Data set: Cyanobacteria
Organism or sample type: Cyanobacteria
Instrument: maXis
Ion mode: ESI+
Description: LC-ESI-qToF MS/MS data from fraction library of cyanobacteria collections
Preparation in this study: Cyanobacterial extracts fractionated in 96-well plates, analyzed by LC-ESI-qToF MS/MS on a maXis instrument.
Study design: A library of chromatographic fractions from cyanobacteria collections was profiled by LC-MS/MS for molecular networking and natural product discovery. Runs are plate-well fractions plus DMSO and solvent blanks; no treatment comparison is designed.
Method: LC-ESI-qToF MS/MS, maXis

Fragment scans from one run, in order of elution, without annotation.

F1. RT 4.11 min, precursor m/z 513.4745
ms2 = [(64.9433, 7), (66.9144, 6), (91.0591, 6), (146.0596, 7), (147.0611, 7), (170.1032, 8), (175.1120, 7), (183.9741, 7), (187.0311, 7), (214.1175, 9), (221.0532, 7), (222.0827, 8), (223.0844, 8), (224.0986, 12), (239.1157, 100), (240.1187, 9), (247.1626, 7), (249.1029, 7), (258.0662, 27), (259.0747, 18), (260.0740, 11), (269.0758, 8), (277.1819, 6), (291.1551, 7), (313.1393, 7), (358.1472, 7), (386.3916, 8), (388.9579, 7), (400.1551, 7), (431.3422, 9), (439.2175, 7), (445.2768, 8), (447.1363, 7), (467.8134, 6), (477.3121, 30), (478.3110, 24)]

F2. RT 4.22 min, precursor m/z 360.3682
ms2 = [(64.0054, 97), (100.9506, 91), (133.0617, 83), (134.0966, 76), (143.9945, 86), (152.0041, 72), (154.0768, 74), (161.1309, 86), (163.0699, 86), (179.0441, 90), (181.9983, 76), (183.0279, 74), (187.1127, 79), (188.1485, 72), (195.0673, 74), (198.1111, 76), (221.0502, 72), (224.0186, 81), (226.9528, 78), (229.0741, 72), (231.1720, 79), (234.1342, 88), (237.1062, 86), (273.2282, 76), (275.1317, 72), (299.1096, 72), (301.1178, 83), (303.1003, 100), (313.0834, 74), (313.3083, 84), (339.1113, 88), (340.2005, 81), (345.1068, 95), (347.0242, 83), (353.1487, 90), (358.2139, 83)]

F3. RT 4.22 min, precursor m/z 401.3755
ms2 = [(113.8754, 10), (119.0308, 9), (165.0494, 11), (171.0361, 10), (175.0356, 9), (205.0905, 11), (248.0581, 12), (279.0947, 23), (280.0984, 18), (281.1022, 19), (295.1196, 11), (298.1042, 17), (307.0832, 39), (308.0946, 26), (309.0969, 14), (322.0764, 16), (323.1180, 22), (324.0856, 14), (324.1250, 9), (326.1084, 12), (335.0842, 15), (339.1107, 14), (340.1165, 52), (341.1176, 32), (343.1282, 11), (352.1436, 9), (355.1404, 28), (367.1053, 100), (368.1122, 24), (369.1082, 11), (372.2275, 10), (384.2784, 10), (385.1187, 10), (398.1295, 9), (399.1326, 56), (399.2104, 13)]

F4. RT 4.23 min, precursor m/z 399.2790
ms2 = [(187.0339, 6), (278.0804, 5), (279.0920, 9), (280.0987, 18), (281.1043, 6), (295.1250, 10), (296.1284, 13), (301.2162, 5), (303.1224, 4), (306.0762, 7), (307.0828, 6), (308.0911, 16), (309.1022, 6), (311.1525, 6), (315.1946, 4), (321.1359, 5), (323.1155, 14), (323.1623, 4), (324.0820, 7), (324.1100, 5), (325.0965, 4), (326.1071, 5), (335.0864, 5), (339.1133, 13), (339.1943, 7), (340.1212, 32), (341.1220, 6), (341.1638, 8), (342.1203, 4), (353.0878, 5), (355.1439, 13), (356.1462, 10), (366.0963, 11), (367.1084, 100), (368.1096, 32), (369.1113, 5)]

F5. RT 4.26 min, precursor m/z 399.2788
ms2 = [(268.1100, 9), (278.0820, 12), (279.0894, 14), (280.0989, 27), (281.0974, 8), (282.1087, 5), (295.1202, 12), (296.1333, 7), (297.0943, 6), (297.1351, 5), (299.1123, 7), (306.0803, 5), (307.0855, 16), (308.0912, 22), (309.0988, 13), (310.1005, 8), (311.1036, 5), (312.0888, 5), (323.1156, 16), (324.0870, 9), (324.1223, 6), (325.0915, 6), (326.1018, 14), (335.0784, 17), (336.0823, 4), (338.1104, 5), (339.1084, 24), (340.1183, 50), (341.1211, 10), (342.1274, 5), (352.0853, 6), (355.1447, 16), (366.1041, 8), (367.1066, 100), (368.1117, 19), (369.1033, 8)]

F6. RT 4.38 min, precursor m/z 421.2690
ms2 = [(129.0502, 52), (135.0823, 54), (165.0211, 57), (179.0706, 67), (211.0594, 51), (214.9218, 62), (218.0897, 63), (243.0596, 48), (250.2912, 52), (272.1404, 60), (279.0882, 46), (280.0947, 57), (284.0784, 59), (293.0915, 74), (307.0839, 59), (307.1573, 44), (308.1904, 48), (333.0738, 47), (333.1690, 64), (339.1114, 100), (340.1214, 74), (349.0732, 53), (353.1112, 54), (371.2198, 56), (373.1872, 57), (375.1160, 52), (384.1884, 53), (390.0807, 47), (391.1938, 47), (419.1714, 59), (419.2782, 72)]

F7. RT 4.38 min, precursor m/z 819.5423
ms2 = [(339.1155, 3), (418.1033, 2), (420.1064, 16), (421.1146, 100), (422.1163, 38), (423.1227, 5), (425.0777, 2), (439.1248, 4), (617.1599, 2), (617.6585, 3)]

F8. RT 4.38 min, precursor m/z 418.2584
ms2 = [(118.0342, 32), (121.0276, 36), (122.0543, 42), (132.0856, 32), (133.0595, 35), (151.0687, 35), (159.0236, 32), (175.0697, 48), (177.0447, 37), (193.0188, 32), (197.1292, 42), (199.0764, 42), (217.0830, 87), (267.1370, 37), (271.1293, 64), (278.2328, 37), (288.1273, 38), (292.1710, 38), (302.1075, 36), (311.0772, 34), (325.0928, 46), (326.9900, 38), (329.1375, 39), (330.1424, 33), (339.1125, 40), (340.1086, 37), (341.1295, 36), (351.1135, 44), (356.1209, 46), (368.1118, 53), (373.2033, 34), (378.0623, 33), (383.1034, 52), (384.1009, 100), (385.2227, 33), (402.0757, 38)]

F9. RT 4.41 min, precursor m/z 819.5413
ms2 = [(218.1310, 2), (345.2104, 2), (350.8864, 3), (385.1918, 2), (420.1071, 15), (421.1147, 100), (422.1161, 24), (423.1190, 8), (439.1227, 5), (440.1220, 3), (465.2260, 2), (466.2094, 2)]

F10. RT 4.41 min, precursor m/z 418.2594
ms2 = [(147.0744, 18), (147.1154, 21), (149.0963, 19), (166.0582, 19), (173.9999, 23), (176.1114, 19), (191.0694, 18), (200.0709, 19), (217.0842, 100), (218.0958, 19), (221.0499, 37), (227.0997, 17), (261.1543, 22), (271.0869, 19), (271.1264, 43), (272.1659, 18), (280.1082, 20), (305.0165, 17), (305.1381, 18), (307.0959, 19), (329.1429, 21), (329.2068, 17), (339.1076, 20), (356.1116, 43), (360.9771, 20), (377.0342, 21), (381.2382, 20), (382.1360, 18), (385.1058, 21), (387.2096, 19), (397.0915, 21), (409.0567, 17), (414.2081, 26), (415.2090, 21), (415.2370, 17), (418.2602, 19)]

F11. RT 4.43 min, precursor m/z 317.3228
ms2 = [(47.0164, 17), (117.0678, 22), (118.0365, 17), (128.0600, 18), (130.0651, 18), (131.0811, 22), (143.0741, 17), (146.1108, 16), (147.1179, 19), (149.0891, 16), (157.0651, 16), (165.0342, 17), (173.0957, 17), (176.0613, 16), (177.0986, 17), (185.1346, 16), (201.0489, 16), (205.1209, 16), (211.0568, 16), (211.0973, 23), (213.1626, 16), (225.0892, 16), (232.1413, 18), (239.1165, 19), (251.2022, 17), (267.0561, 18), (271.2017, 22), (276.0753, 17), (277.0992, 17), (294.0997, 20), (299.1965, 37), (300.1968, 16), (301.2197, 32), (302.2211, 17), (315.1883, 100), (315.2235, 57)]

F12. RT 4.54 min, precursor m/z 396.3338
ms2 = [(165.0901, 5), (205.0551, 5), (241.1152, 6), (270.8508, 5), (278.0807, 16), (279.0867, 14), (280.0970, 22), (281.1075, 9), (283.1031, 8), (296.0907, 9), (297.1360, 7), (299.1128, 6), (306.0783, 6), (307.0866, 22), (308.0919, 30), (309.1021, 11), (311.1304, 6), (317.2093, 14), (318.2052, 6), (323.1172, 14), (324.0825, 11), (326.1034, 6), (334.1404, 8), (335.0797, 10), (336.0851, 8), (339.1145, 14), (340.1175, 37), (341.1303, 7), (351.1470, 5), (355.1404, 23), (367.1074, 100), (368.1096, 16), (376.2228, 5), (377.0917, 5), (385.1479, 5), (394.2287, 7)]

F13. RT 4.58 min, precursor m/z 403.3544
ms2 = [(144.9969, 9), (148.0002, 9), (153.0527, 15), (164.0778, 12), (165.0500, 20), (173.0557, 12), (187.1069, 12), (193.0815, 23), (199.0693, 23), (204.1077, 13), (205.0825, 71), (215.1043, 9), (216.1173, 9), (238.0648, 10), (245.1134, 100), (246.1172, 13), (250.1186, 9), (267.1440, 12), (275.1262, 17), (283.1364, 12), (285.1446, 31), (286.1489, 10), (289.1353, 11), (299.1636, 15), (322.8693, 9), (323.1142, 14), (326.1815, 9), (339.1539, 13), (357.1673, 100), (358.1701, 37), (368.1059, 10), (369.1203, 9), (369.1986, 20), (370.2087, 12), (401.1351, 12), (401.2278, 25)]

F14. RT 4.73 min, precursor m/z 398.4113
ms2 = [(95.0825, 17), (124.9756, 17), (128.0576, 30), (129.0706, 19), (130.0754, 17), (143.0838, 18), (167.0707, 17), (177.1189, 17), (185.1310, 17), (187.1072, 20), (214.1058, 18), (220.1074, 18), (257.1182, 17), (267.1273, 17), (279.0894, 28), (280.0928, 41), (281.0994, 17), (289.1585, 17), (293.0731, 17), (307.0845, 27), (308.0918, 22), (310.1063, 18), (318.1877, 17), (324.0947, 28), (325.0858, 17), (326.1006, 21), (327.0980, 19), (331.1889, 17), (339.1091, 28), (339.1945, 17), (340.1158, 54), (341.1274, 20), (346.9352, 28), (367.1056, 100), (368.1138, 45), (396.2112, 20)]

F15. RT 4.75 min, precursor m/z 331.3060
ms2 = [(95.0798, 11), (98.9811, 10), (118.9702, 10), (121.1023, 14), (125.0598, 9), (131.0406, 9), (165.0517, 22), (169.0957, 13), (176.1116, 9), (179.0950, 9), (187.1122, 16), (189.1272, 10), (191.0649, 11), (203.1398, 20), (204.1369, 11), (205.0812, 13), (209.0987, 9), (218.9373, 10), (227.1000, 9), (231.1391, 13), (232.1809, 14), (243.0788, 10), (243.1005, 10), (245.1139, 15), (246.1577, 100), (257.1078, 12), (273.0468, 9), (279.1684, 11), (288.1085, 17), (289.1523, 13), (290.1615, 9), (311.1575, 13), (313.1724, 13), (315.1917, 9), (329.1783, 11), (329.1882, 14)]

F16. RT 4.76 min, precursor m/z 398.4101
ms2 = [(64.0899, 18), (97.1054, 20), (109.0648, 20), (131.0907, 21), (136.9740, 18), (141.0727, 21), (144.9227, 19), (155.1063, 21), (167.9871, 19), (177.0874, 19), (177.1245, 21), (182.1087, 21), (211.0623, 19), (259.1488, 19), (278.0781, 36), (279.0844, 37), (280.0968, 30), (281.1953, 18), (295.1211, 19), (306.0837, 28), (307.0816, 27), (308.0985, 63), (318.2131, 29), (321.1090, 25), (323.1181, 54), (323.1473, 35), (326.1038, 20), (340.1165, 43), (341.1171, 29), (341.2184, 21), (355.1445, 25), (367.1080, 100), (368.1096, 43), (381.2018, 19), (396.1820, 48), (396.2841, 19)]

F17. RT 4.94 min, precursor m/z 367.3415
ms2 = [(115.0570, 29), (117.0936, 36), (135.1149, 31), (138.9971, 47), (177.1323, 35), (187.0122, 28), (198.0021, 40), (207.0454, 27), (211.0657, 29), (212.0698, 37), (215.0591, 30), (217.1918, 43), (229.0704, 53), (230.0752, 39), (231.0693, 30), (236.1330, 30), (241.0816, 32), (255.0836, 40), (260.2100, 33), (279.1268, 34), (281.1484, 33), (287.2030, 28), (288.0974, 28), (291.1891, 100), (299.2028, 29), (308.1454, 31), (309.2012, 36), (319.0085, 31), (325.3481, 41), (329.1710, 36), (334.0992, 31), (347.2358, 41), (349.3131, 39), (350.2778, 40), (365.1404, 30), (365.2232, 36)]

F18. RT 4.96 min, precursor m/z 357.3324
ms2 = [(108.9483, 5), (119.0504, 5), (133.1008, 5), (139.0471, 5), (147.1130, 5), (149.0550, 15), (150.0595, 11), (152.9379, 5), (157.1424, 5), (159.0775, 6), (160.9063, 5), (175.0383, 5), (187.0366, 5), (189.0991, 6), (190.0952, 7), (195.1192, 5), (217.0792, 10), (229.0795, 12), (229.1187, 72), (230.1237, 11), (244.0785, 6), (263.0293, 6), (263.1132, 5), (268.1395, 5), (269.1498, 11), (270.1586, 100), (271.1622, 31), (277.1841, 5), (282.0699, 5), (299.1660, 5), (311.1629, 25), (337.1357, 5), (339.1679, 6), (340.1912, 5), (355.1907, 25), (355.2309, 9)]

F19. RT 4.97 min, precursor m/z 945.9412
ms2 = [(211.0634, 36), (229.0728, 33), (241.0780, 19), (247.0876, 30), (251.0958, 19), (252.1068, 21), (257.0935, 14), (269.1030, 24), (289.1333, 18), (291.1252, 29), (295.1231, 15), (309.1364, 32), (310.1407, 19), (325.1308, 15), (325.1659, 18), (326.1755, 15), (331.1575, 79), (332.1624, 18), (343.1766, 20), (347.1543, 21), (349.1695, 100), (350.1687, 22), (351.1701, 19), (355.1776, 19), (363.1430, 18), (367.1792, 46), (373.1653, 15), (501.2442, 14), (503.2652, 33), (551.2925, 14), (583.3353, 14), (599.3633, 15), (615.3131, 17), (635.3818, 41), (641.3998, 18), (642.3674, 14)]

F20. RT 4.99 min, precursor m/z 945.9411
ms2 = [(211.0646, 36), (223.0629, 34), (229.0763, 45), (230.0810, 17), (241.0717, 21), (247.0837, 36), (251.0928, 31), (259.0897, 18), (269.1018, 29), (291.1226, 29), (292.1278, 20), (303.1223, 22), (307.1203, 17), (307.1529, 57), (309.1355, 46), (310.1393, 21), (325.1678, 28), (331.1572, 100), (332.1620, 34), (337.1665, 19), (349.1670, 93), (350.1689, 58), (355.1559, 25), (355.1851, 22), (365.1647, 21), (367.1749, 37), (368.1840, 16), (373.1655, 18), (383.1796, 17), (384.1757, 21), (503.2632, 18), (617.3724, 30), (635.3845, 28), (639.3577, 16), (641.3957, 23), (663.3749, 27)]

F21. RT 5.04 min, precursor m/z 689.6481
ms2 = [(187.0035, 8), (199.0669, 12), (204.1156, 10), (209.0461, 9), (219.0926, 8), (226.0910, 8), (229.1139, 25), (249.1620, 8), (269.1514, 13), (270.1572, 9), (275.1245, 8), (285.1354, 8), (292.1374, 9), (298.1393, 8), (303.1525, 8), (307.1219, 8), (309.1374, 10), (310.1437, 8), (311.1556, 25), (346.1789, 7), (355.1516, 11), (355.1864, 9), (357.2017, 100), (357.2621, 7), (358.2064, 26), (367.6914, 9), (374.1672, 9), (379.1848, 55), (380.1838, 25), (403.2473, 10), (424.2377, 7), (465.2379, 7), (611.2953, 9), (651.3837, 8), (687.2905, 8), (687.3960, 8)]

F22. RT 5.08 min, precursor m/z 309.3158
ms2 = [(54.9927, 2), (98.0960, 2), (122.0608, 3), (123.0836, 2), (127.1112, 2), (129.0683, 3), (135.1225, 2), (138.8900, 2), (149.0912, 28), (150.0956, 4), (155.1084, 2), (166.0987, 5), (167.1030, 4), (177.0923, 3), (191.0389, 2), (193.0934, 3), (195.1004, 3), (207.0985, 100), (208.0999, 17), (233.1060, 2), (235.1252, 4), (239.0658, 3), (247.0873, 3), (251.1985, 3), (257.1896, 3), (259.1385, 2), (263.1257, 2), (275.1986, 11), (276.1938, 3), (277.1451, 2), (291.1884, 5), (292.2090, 3), (293.0661, 2), (306.6726, 2), (307.1887, 3), (307.2195, 3)]

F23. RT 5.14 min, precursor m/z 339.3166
ms2 = [(70.0927, 30), (70.9030, 29), (119.0805, 29), (148.0870, 33), (159.1113, 26), (170.8277, 31), (173.0770, 29), (175.1328, 32), (176.0900, 34), (181.0838, 29), (199.1064, 31), (206.1020, 34), (208.7903, 49), (211.0564, 32), (222.1725, 33), (233.1606, 30), (236.0931, 29), (242.1048, 36), (242.2163, 27), (251.0976, 31), (262.0454, 28), (268.0872, 28), (270.1241, 31), (271.0930, 38), (283.1331, 26), (297.1920, 33), (300.1287, 42), (301.2281, 29), (323.1996, 100), (324.0529, 31), (324.1970, 52), (327.6809, 36), (335.1649, 44), (336.2587, 28), (336.7186, 43), (337.1745, 43)]

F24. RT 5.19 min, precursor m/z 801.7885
ms2 = [(146.0284, 51), (189.0992, 57), (196.1049, 42), (213.1690, 50), (214.1113, 42), (235.0665, 56), (276.1321, 52), (301.1948, 45), (321.1365, 55), (331.1660, 44), (363.1801, 43), (370.2332, 47), (372.2345, 56), (372.8952, 61), (379.1421, 43), (395.1547, 48), (400.1782, 43), (403.1293, 56), (409.2088, 51), (419.2727, 44), (423.1688, 52), (426.2320, 49), (436.1943, 43), (453.2169, 100), (456.2430, 47), (459.0610, 42), (464.2452, 55), (488.3208, 47), (491.2493, 47), (500.2876, 42), (503.2696, 56), (517.2166, 47), (519.0827, 44), (538.5107, 53), (609.2948, 47), (620.1188, 53)]

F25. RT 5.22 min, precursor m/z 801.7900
ms2 = [(145.0948, 57), (193.1181, 60), (235.1123, 65), (260.1323, 60), (273.1018, 66), (302.1176, 58), (327.1156, 62), (333.1053, 60), (363.2181, 65), (371.1413, 66), (373.1738, 77), (375.2082, 68), (390.1708, 58), (392.2292, 65), (409.2090, 68), (417.2381, 100), (435.2059, 68), (436.2069, 85), (454.2434, 72), (459.2317, 58), (460.1404, 74), (462.2196, 62), (464.0329, 62), (484.2007, 72), (495.3065, 65), (519.1464, 97), (554.6064, 58), (559.0577, 71), (619.1086, 69), (668.2151, 66), (703.3442, 78), (757.2050, 75), (797.5508, 68), (797.6928, 86), (799.0267, 62), (799.4022, 65)]

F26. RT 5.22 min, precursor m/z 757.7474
ms2 = [(134.9619, 52), (199.1401, 51), (204.0389, 70), (205.0435, 64), (226.9503, 55), (231.0567, 81), (231.1021, 59), (273.1095, 58), (300.1839, 58), (319.1002, 51), (325.1356, 100), (336.2477, 100), (338.2686, 59), (359.1792, 58), (365.1738, 52), (370.2257, 51), (373.1758, 59), (377.1804, 56), (402.2350, 52), (434.2185, 54), (441.1497, 55), (443.1623, 55), (453.2204, 78), (454.2180, 64), (456.2474, 51), (460.2045, 61), (460.2642, 60), (469.3245, 54), (483.1023, 55), (490.2224, 51), (660.7724, 54), (693.2432, 56), (722.2566, 51), (731.4301, 71), (753.4020, 52), (755.4166, 85)]

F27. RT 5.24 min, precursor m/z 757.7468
ms2 = [(158.9634, 46), (231.0207, 41), (251.1105, 53), (269.1116, 45), (304.1412, 41), (315.1264, 43), (325.1288, 42), (331.1628, 41), (333.2047, 42), (345.1991, 44), (349.1774, 44), (355.1523, 84), (357.2003, 76), (372.2543, 45), (373.1627, 79), (393.1326, 41), (394.2025, 43), (396.2894, 41), (397.1950, 42), (421.1946, 44), (421.2354, 42), (421.2681, 49), (425.2432, 46), (436.2139, 67), (441.1466, 44), (453.2177, 61), (469.1354, 45), (495.1786, 41), (555.2351, 44), (559.6749, 46), (608.3039, 44), (645.3705, 42), (653.4026, 48), (733.0302, 42), (754.4556, 100), (754.5197, 45)]

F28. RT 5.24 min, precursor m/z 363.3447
ms2 = [(105.0683, 88), (109.0625, 64), (109.0999, 81), (155.0812, 73), (157.0325, 62), (158.9609, 69), (161.0905, 66), (163.1503, 61), (173.0641, 61), (174.0996, 73), (177.1109, 69), (178.1293, 84), (181.0492, 73), (187.1535, 66), (191.1078, 77), (211.0637, 62), (212.1478, 61), (226.1261, 72), (232.9877, 80), (251.1546, 61), (254.1245, 70), (255.0839, 66), (259.0778, 64), (269.0496, 70), (275.0989, 61), (275.1547, 75), (283.1435, 70), (291.1991, 62), (314.2282, 66), (315.1212, 66), (317.2194, 61), (323.1834, 67), (334.1279, 69), (350.1970, 75), (361.1698, 100), (361.1943, 61)]

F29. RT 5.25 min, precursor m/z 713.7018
ms2 = [(105.0683, 29), (159.0738, 42), (175.1119, 30), (199.1459, 30), (214.1232, 26), (215.0589, 29), (217.0947, 32), (235.0912, 36), (245.1146, 27), (252.1331, 26), (257.1830, 30), (261.0545, 30), (263.1259, 30), (277.1022, 27), (281.1100, 84), (335.1981, 29), (337.1975, 25), (339.1625, 32), (341.1957, 28), (355.6585, 25), (357.1987, 33), (359.1457, 27), (361.1764, 59), (363.2072, 34), (364.2660, 27), (377.1548, 26), (379.1858, 100), (380.1861, 67), (385.1822, 30), (397.2545, 36), (401.1626, 33), (401.2304, 37), (431.2263, 27), (437.2012, 28), (443.0037, 34), (555.3289, 30)]

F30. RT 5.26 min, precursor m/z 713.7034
ms2 = [(107.0827, 17), (126.9094, 18), (141.0511, 17), (172.0426, 35), (173.1267, 17), (211.0691, 28), (221.1564, 19), (229.0708, 17), (267.0490, 20), (281.1066, 42), (283.1432, 18), (287.1620, 17), (297.0720, 33), (300.1977, 17), (303.1354, 17), (314.1679, 23), (336.2478, 17), (337.1826, 19), (339.1614, 17), (340.2772, 23), (361.1724, 52), (362.1788, 59), (363.2124, 25), (367.2072, 22), (373.2413, 17), (377.1713, 20), (379.1842, 100), (380.1878, 32), (381.2258, 17), (386.1917, 17), (389.2281, 19), (401.2380, 22), (434.2201, 18), (583.1229, 17), (708.3137, 18), (711.3810, 25)]

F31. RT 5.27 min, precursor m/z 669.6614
ms2 = [(107.0827, 13), (131.0835, 18), (167.1032, 10), (179.0705, 12), (189.0844, 21), (204.1101, 14), (205.1205, 13), (217.0887, 11), (230.1277, 18), (245.1611, 12), (255.0938, 13), (257.2584, 11), (259.1300, 13), (271.1268, 31), (272.0933, 11), (288.1508, 11), (293.1074, 17), (297.0994, 14), (311.1570, 21), (331.2241, 12), (333.2039, 29), (336.2554, 21), (337.2516, 26), (339.1877, 53), (347.2240, 12), (355.1565, 22), (357.2031, 100), (357.2556, 13), (358.2061, 33), (363.2128, 43), (373.1701, 27), (380.1823, 12), (390.1355, 11), (399.2515, 13), (433.1494, 12), (568.3270, 12)]

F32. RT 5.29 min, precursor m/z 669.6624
ms2 = [(133.0980, 9), (156.9971, 11), (189.0578, 10), (189.0904, 10), (206.1187, 10), (217.0442, 10), (219.0982, 9), (230.1232, 12), (235.1331, 9), (245.1138, 9), (247.1287, 13), (259.1273, 10), (262.1254, 12), (267.1592, 10), (268.1844, 9), (271.1288, 20), (275.0911, 14), (333.2046, 22), (334.2021, 13), (336.2502, 32), (337.2542, 9), (339.1582, 19), (339.1894, 16), (340.1999, 12), (356.1730, 9), (357.2027, 100), (358.2095, 37), (359.2140, 15), (371.2018, 10), (385.2020, 12), (434.7858, 9), (441.1488, 10), (507.8008, 9), (593.2581, 9), (631.3969, 9), (668.0182, 9)]

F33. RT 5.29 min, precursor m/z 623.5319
ms2 = [(135.0865, 67), (148.9986, 50), (175.1192, 57), (183.1376, 49), (193.1177, 50), (208.1003, 100), (220.1155, 55), (224.0118, 53), (225.1509, 58), (227.9873, 78), (233.0872, 66), (271.1514, 78), (277.1344, 67), (288.2008, 74), (291.1854, 63), (292.1973, 55), (293.2118, 49), (303.1832, 57), (309.1508, 50), (311.1764, 49), (333.2072, 50), (339.1870, 50), (341.1432, 58), (431.2289, 58), (439.1658, 61), (452.2895, 54), (458.6936, 70), (473.1722, 54), (479.4998, 53), (501.7030, 59), (503.1749, 50), (507.1508, 50), (551.2503, 57), (554.1320, 57), (557.3217, 67), (621.4265, 63)]

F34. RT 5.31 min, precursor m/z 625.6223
ms2 = [(91.0511, 6), (119.0845, 6), (131.0828, 6), (133.1055, 7), (137.0594, 7), (147.1196, 6), (158.0809, 6), (159.1147, 5), (177.0281, 6), (188.0658, 6), (206.1128, 6), (219.0656, 6), (227.1467, 7), (229.1996, 5), (237.1634, 7), (275.0909, 6), (275.1976, 10), (276.2108, 6), (281.1770, 7), (285.0239, 5), (293.2082, 7), (307.1282, 6), (315.1121, 6), (315.1932, 7), (347.2192, 6), (348.7114, 8), (349.1723, 7), (351.1570, 6), (355.1216, 5), (355.1771, 5), (357.2104, 8), (426.3295, 6), (431.2493, 6), (551.2482, 6), (623.2259, 6), (623.3034, 100)]

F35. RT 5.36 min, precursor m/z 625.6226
ms2 = [(119.0803, 11), (183.1187, 13), (188.0331, 10), (190.1044, 17), (203.1044, 12), (217.0500, 10), (218.0214, 11), (231.0973, 10), (247.0021, 12), (271.1262, 15), (274.1512, 10), (275.1951, 16), (275.2362, 12), (300.2073, 11), (313.1619, 11), (325.1764, 100), (326.0971, 11), (326.1756, 32), (331.1676, 12), (340.1918, 14), (341.2033, 12), (355.1523, 21), (357.2028, 23), (360.2124, 11), (371.1543, 13), (373.1668, 25), (419.2311, 17), (435.2315, 13), (451.2193, 12), (451.2616, 12), (488.2890, 11), (491.2350, 10), (587.2755, 11), (608.0024, 10), (623.3057, 27), (624.0333, 11)]

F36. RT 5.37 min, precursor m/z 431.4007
ms2 = [(107.9098, 31), (109.0663, 36), (119.0812, 31), (135.0772, 45), (136.0864, 48), (155.0336, 36), (157.1018, 35), (163.0728, 49), (167.1396, 54), (168.0919, 36), (171.1213, 31), (172.0971, 32), (173.1329, 31), (175.0728, 31), (178.0914, 37), (182.0938, 100), (189.0899, 40), (191.1030, 43), (193.0347, 32), (193.0844, 62), (203.1034, 56), (205.0753, 42), (231.0956, 77), (235.1322, 45), (245.1129, 42), (251.1232, 45), (264.1006, 35), (271.1322, 61), (303.1555, 46), (304.1956, 43), (325.2461, 35), (332.1582, 34), (357.1973, 58), (373.1724, 33), (384.1872, 34), (414.2145, 33)]

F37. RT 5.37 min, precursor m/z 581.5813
ms2 = [(111.9824, 10), (119.0846, 12), (155.0608, 10), (163.1090, 16), (164.0176, 13), (173.0765, 14), (186.0683, 10), (191.1016, 10), (193.1204, 10), (199.0875, 12), (200.1023, 19), (215.0523, 11), (215.0844, 11), (216.9884, 10), (229.0762, 12), (229.8991, 13), (276.2903, 14), (279.1222, 11), (279.1914, 87), (280.1938, 26), (283.2162, 13), (301.1714, 29), (307.1667, 11), (307.2120, 11), (309.2032, 14), (325.1759, 100), (326.1769, 29), (347.1601, 12), (351.1198, 10), (394.0826, 12), (434.0018, 13), (467.2342, 10), (468.3022, 22), (485.1414, 11), (564.3619, 12), (579.4081, 11)]

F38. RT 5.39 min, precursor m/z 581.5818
ms2 = [(151.8441, 5), (155.9889, 5), (157.1168, 4), (161.0571, 4), (170.0947, 5), (171.0589, 5), (179.0354, 4), (186.0830, 5), (189.1645, 4), (207.1741, 4), (219.0068, 4), (234.1151, 4), (252.1354, 4), (263.1252, 7), (269.2053, 4), (278.9759, 4), (279.1902, 100), (280.1945, 9), (281.2339, 4), (287.1005, 4), (295.1579, 6), (301.1693, 11), (305.0987, 4), (306.2641, 4), (313.1731, 8), (317.1651, 4), (323.2324, 4), (325.1760, 54), (325.2389, 4), (326.1825, 17), (341.1504, 4), (347.1601, 4), (415.2600, 5), (440.2715, 5), (565.3361, 5), (579.3245, 4)]

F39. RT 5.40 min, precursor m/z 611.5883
ms2 = [(121.0213, 4), (125.0531, 3), (173.0918, 8), (190.0933, 14), (191.0648, 3), (207.1015, 6), (213.1243, 6), (219.0975, 8), (231.0976, 14), (232.1003, 5), (247.1554, 3), (263.1314, 3), (271.1312, 6), (279.1919, 59), (280.1952, 9), (299.1988, 3), (301.1725, 21), (302.1742, 3), (304.1956, 3), (311.1597, 5), (313.1647, 3), (314.1716, 3), (331.2630, 3), (337.1744, 3), (339.1908, 11), (340.1936, 7), (355.1569, 10), (355.1924, 3), (356.1635, 4), (357.2022, 100), (358.2013, 14), (359.2123, 3), (373.1642, 4), (391.1767, 3), (471.3646, 3), (609.4131, 3)]

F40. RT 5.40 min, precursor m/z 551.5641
ms2 = [(109.0995, 10), (142.0830, 10), (147.1161, 13), (151.1094, 10), (155.1054, 9), (159.1134, 14), (187.1125, 10), (189.1645, 9), (208.1462, 10), (217.1233, 15), (225.1837, 14), (241.8288, 9), (244.1054, 9), (251.1329, 15), (257.1917, 17), (263.1302, 61), (264.1278, 17), (269.1389, 13), (275.1978, 33), (278.2153, 9), (279.1907, 100), (280.1932, 16), (281.1414, 49), (293.2061, 46), (295.1550, 68), (296.1514, 17), (297.1775, 17), (299.1534, 13), (299.2001, 27), (313.1694, 66), (314.1678, 33), (331.1739, 17), (333.2107, 9), (373.1663, 14), (385.1238, 10), (434.2050, 9)]
